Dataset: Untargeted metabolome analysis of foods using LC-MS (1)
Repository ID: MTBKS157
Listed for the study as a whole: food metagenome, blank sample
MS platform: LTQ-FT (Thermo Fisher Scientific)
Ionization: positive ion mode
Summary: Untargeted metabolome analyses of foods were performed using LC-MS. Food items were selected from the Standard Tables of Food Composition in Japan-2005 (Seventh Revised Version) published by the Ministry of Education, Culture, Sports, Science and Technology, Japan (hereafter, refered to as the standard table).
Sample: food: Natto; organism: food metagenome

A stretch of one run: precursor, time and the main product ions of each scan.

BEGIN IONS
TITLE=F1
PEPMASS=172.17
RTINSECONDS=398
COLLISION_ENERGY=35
112.016 8
125.957 7
126.990 5
130.914 100
144.020 4
148.889 7
154.062 13
END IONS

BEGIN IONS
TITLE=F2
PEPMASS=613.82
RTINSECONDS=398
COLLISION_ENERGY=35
355.995 14
393.007 9
397.263 6
455.074 13
501.403 10
514.582 15
542.033 11
548.429 100
556.263 12
568.059 9
592.006 41
592.844 6
595.429 39
596.249 22
602.939 84
604.339 36
END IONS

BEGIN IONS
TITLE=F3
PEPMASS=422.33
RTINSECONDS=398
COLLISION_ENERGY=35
377.323 11
385.922 17
390.902 100
403.826 4
413.047 17
END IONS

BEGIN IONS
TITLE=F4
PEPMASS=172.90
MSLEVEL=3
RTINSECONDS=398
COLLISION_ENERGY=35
58.859 28
114.525 31
115.181 17
116.820 100
END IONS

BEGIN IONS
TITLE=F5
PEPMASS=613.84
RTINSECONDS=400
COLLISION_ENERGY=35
402.304 73
451.303 39
523.309 11
531.862 34
604.736 100
END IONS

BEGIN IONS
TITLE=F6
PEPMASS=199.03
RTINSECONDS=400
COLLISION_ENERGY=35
71.967 8
81.019 10
83.899 6
86.892 5
94.958 7
96.981 29
97.987 4
100.058 5
111.046 23
114.037 14
121.114 6
121.961 6
140.887 5
153.086 10
155.028 93
157.842 51
163.084 14
171.067 21
181.077 100
189.892 6
END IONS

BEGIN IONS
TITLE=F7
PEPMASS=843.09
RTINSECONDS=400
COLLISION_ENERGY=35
341.522 76
509.210 50
628.911 91
806.338 100
END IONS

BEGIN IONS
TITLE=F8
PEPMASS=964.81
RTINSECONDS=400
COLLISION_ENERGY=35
299.004 15
817.255 30
910.994 72
919.755 18
921.456 44
944.866 21
955.939 100
END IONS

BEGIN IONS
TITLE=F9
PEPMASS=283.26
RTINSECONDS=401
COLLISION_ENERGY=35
135.028 7
149.063 5
163.056 9
169.173 8
177.062 12
194.980 4
241.890 21
247.312 34
262.243 5
265.231 100
267.327 4
END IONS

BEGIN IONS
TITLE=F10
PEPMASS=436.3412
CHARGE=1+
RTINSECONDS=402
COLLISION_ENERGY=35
391.016 100
END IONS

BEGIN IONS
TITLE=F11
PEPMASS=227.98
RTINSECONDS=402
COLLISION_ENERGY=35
154.083 6
171.215 5
182.154 55
183.174 9
186.957 100
199.109 30
200.256 10
211.156 16
END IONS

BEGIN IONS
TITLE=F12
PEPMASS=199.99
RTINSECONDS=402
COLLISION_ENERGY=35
154.069 4
155.890 12
158.946 100
182.003 7
END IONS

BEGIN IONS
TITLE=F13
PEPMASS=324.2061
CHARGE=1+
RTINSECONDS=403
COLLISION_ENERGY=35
268.211 22
269.197 100
END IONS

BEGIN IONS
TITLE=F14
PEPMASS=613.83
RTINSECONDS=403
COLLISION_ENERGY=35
301.064 62
373.005 14
481.004 39
508.808 14
577.940 44
584.258 43
595.603 100
600.746 18
END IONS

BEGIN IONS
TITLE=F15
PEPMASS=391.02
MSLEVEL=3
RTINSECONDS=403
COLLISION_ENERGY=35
95.813 31
149.165 78
184.658 20
279.053 100
END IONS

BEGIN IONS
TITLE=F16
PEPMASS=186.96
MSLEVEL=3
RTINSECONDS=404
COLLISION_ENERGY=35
114.825 24
124.924 45
133.913 7
142.014 5
142.950 46
145.845 100
163.869 18
END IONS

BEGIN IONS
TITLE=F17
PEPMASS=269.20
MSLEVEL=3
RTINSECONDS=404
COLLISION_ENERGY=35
212.102 30
213.115 100
253.184 11
END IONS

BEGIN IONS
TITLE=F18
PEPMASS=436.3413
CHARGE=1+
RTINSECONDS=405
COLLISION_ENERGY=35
391.019 100
END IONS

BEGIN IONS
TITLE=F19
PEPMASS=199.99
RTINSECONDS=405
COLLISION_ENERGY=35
154.033 8
158.869 100
182.067 5
END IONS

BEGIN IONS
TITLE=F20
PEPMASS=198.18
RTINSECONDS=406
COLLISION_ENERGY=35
66.932 7
71.945 22
79.105 8
80.937 32
83.031 100
86.081 40
90.990 20
92.964 37
94.992 27
96.998 94
98.903 6
100.003 52
107.081 58
108.981 27
110.017 11
110.924 45
113.969 53
121.032 98
123.969 16
125.046 38
128.102 35
136.955 8
138.086 9
139.026 28
142.172 15
170.042 55
179.967 65
181.002 17
END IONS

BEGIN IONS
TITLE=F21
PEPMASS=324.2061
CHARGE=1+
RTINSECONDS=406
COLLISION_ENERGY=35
268.176 26
269.160 100
END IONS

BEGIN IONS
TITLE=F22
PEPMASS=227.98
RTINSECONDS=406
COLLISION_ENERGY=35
182.178 36
183.111 13
186.940 100
199.169 29
200.177 8
210.084 6
211.134 16
END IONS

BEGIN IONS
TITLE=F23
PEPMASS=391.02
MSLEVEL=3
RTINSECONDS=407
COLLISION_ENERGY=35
148.962 89
166.901 100
260.362 10
279.078 14
END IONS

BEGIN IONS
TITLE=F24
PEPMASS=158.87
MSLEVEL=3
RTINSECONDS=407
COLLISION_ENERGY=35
96.918 100
114.936 14
129.136 17
END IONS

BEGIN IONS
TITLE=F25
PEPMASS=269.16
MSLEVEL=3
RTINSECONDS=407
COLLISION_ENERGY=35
212.050 28
213.120 100
253.225 5
END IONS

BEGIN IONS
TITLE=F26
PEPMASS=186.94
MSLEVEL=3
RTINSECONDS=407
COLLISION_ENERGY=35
96.880 14
114.827 37
124.844 53
142.775 45
145.921 100
END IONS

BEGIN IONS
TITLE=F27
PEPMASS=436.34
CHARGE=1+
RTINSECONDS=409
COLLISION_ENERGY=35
391.190 100
END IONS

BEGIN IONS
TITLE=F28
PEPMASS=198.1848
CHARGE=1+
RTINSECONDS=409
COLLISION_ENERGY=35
68.911 36
69.913 7
78.983 19
80.934 41
83.030 100
84.942 6
89.957 5
92.932 19
94.957 20
99.963 26
107.014 28
109.071 24
111.011 47
120.988 56
122.961 7
124.986 21
128.135 22
139.943 6
140.981 8
152.051 24
154.986 6
163.160 10
170.110 32
179.934 69
181.021 19
END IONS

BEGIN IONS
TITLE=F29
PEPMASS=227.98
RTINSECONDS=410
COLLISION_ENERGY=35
86.055 5
182.170 43
183.122 14
186.946 100
199.115 36
200.129 7
210.172 10
211.103 11
END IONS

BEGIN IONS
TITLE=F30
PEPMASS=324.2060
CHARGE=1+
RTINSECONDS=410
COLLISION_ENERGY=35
212.130 5
268.124 26
269.150 100
END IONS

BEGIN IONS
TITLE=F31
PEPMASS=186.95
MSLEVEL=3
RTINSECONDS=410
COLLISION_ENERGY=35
96.917 7
114.880 30
124.910 30
142.802 24
145.891 100
163.747 6
END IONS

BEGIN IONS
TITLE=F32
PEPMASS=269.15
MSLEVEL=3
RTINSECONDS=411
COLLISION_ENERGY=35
212.104 23
213.051 100
253.289 6
END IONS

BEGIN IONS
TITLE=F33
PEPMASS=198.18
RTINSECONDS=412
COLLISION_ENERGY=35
66.972 7
68.927 26
78.949 8
80.982 16
82.878 88
85.906 5
92.863 35
94.995 25
96.991 85
100.070 25
107.065 94
110.899 34
114.014 29
121.070 63
128.027 37
136.992 16
137.966 6
139.093 25
140.014 9
142.078 16
151.014 8
151.947 11
156.165 34
157.028 84
163.128 33
170.119 34
179.983 100
181.097 19
END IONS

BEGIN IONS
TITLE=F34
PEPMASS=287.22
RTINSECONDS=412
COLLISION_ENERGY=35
164.069 5
168.823 6
174.906 5
186.164 8
198.209 8
198.964 57
213.092 12
221.274 23
224.969 19
229.179 8
231.169 24
231.958 6
241.164 34
245.145 11
245.920 28
251.274 11
256.990 11
269.186 100
270.082 11
272.053 4
END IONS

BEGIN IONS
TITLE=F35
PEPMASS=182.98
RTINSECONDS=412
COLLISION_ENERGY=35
141.932 100
END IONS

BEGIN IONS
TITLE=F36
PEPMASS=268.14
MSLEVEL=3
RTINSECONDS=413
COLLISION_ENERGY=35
212.061 100
252.058 8
END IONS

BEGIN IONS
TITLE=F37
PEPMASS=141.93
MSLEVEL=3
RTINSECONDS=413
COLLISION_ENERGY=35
97.885 100
END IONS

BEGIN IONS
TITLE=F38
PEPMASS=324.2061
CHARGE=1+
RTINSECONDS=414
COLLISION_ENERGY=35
268.146 100
END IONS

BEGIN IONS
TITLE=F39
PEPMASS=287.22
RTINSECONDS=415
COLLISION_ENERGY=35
98.927 5
105.963 4
125.076 7
126.163 13
128.145 7
143.977 20
149.109 7
156.912 12
161.103 6
170.030 9
187.133 26
198.770 23
211.797 16
216.893 4
223.219 15
227.069 13
239.094 12
239.821 6
240.930 6
245.953 38
246.797 8
251.143 10
259.200 32
260.018 47
263.926 10
269.141 100
270.109 41
272.071 13
END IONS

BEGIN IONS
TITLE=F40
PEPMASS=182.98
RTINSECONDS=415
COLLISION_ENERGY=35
141.880 100
END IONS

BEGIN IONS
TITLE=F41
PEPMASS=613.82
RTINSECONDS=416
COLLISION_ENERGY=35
282.194 45
402.049 50
533.165 80
567.018 77
572.098 39
595.671 100
END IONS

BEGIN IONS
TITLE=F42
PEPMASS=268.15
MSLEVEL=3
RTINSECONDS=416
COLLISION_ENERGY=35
212.103 100
252.168 8
END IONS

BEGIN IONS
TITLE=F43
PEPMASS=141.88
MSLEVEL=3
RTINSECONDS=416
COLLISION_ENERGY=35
97.855 100
105.329 8
END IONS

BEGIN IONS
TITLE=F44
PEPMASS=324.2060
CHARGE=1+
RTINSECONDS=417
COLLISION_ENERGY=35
268.170 100
END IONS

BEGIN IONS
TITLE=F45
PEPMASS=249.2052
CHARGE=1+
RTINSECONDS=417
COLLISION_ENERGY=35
116.928 16
172.967 100
174.925 9
230.990 16
END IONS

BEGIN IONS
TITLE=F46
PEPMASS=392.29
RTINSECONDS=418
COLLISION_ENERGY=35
149.035 100
149.880 20
166.979 36
167.887 14
260.712 33
262.014 16
278.903 28
280.033 83
289.989 5
304.277 6
375.024 17
END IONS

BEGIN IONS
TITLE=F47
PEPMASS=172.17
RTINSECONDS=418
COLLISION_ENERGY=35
125.865 4
130.939 100
144.175 8
153.988 10
154.998 6
END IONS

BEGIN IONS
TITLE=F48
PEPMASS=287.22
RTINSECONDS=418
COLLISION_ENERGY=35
128.140 11
147.091 14
152.881 23
160.850 30
174.884 12
186.942 9
189.035 11
199.050 11
211.180 23
225.248 59
242.870 19
245.960 51
259.205 12
269.226 100
270.207 9
277.747 38
END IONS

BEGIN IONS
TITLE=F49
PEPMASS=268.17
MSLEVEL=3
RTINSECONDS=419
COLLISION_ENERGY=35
212.080 100
252.165 8
END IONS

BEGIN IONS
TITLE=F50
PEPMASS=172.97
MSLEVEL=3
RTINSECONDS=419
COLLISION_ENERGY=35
59.020 7
112.641 59
114.890 70
116.937 100
END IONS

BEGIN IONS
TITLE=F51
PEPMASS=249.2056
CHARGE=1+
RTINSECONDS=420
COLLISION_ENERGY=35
100.938 5
114.917 26
116.869 13
173.002 100
174.855 10
231.074 19
END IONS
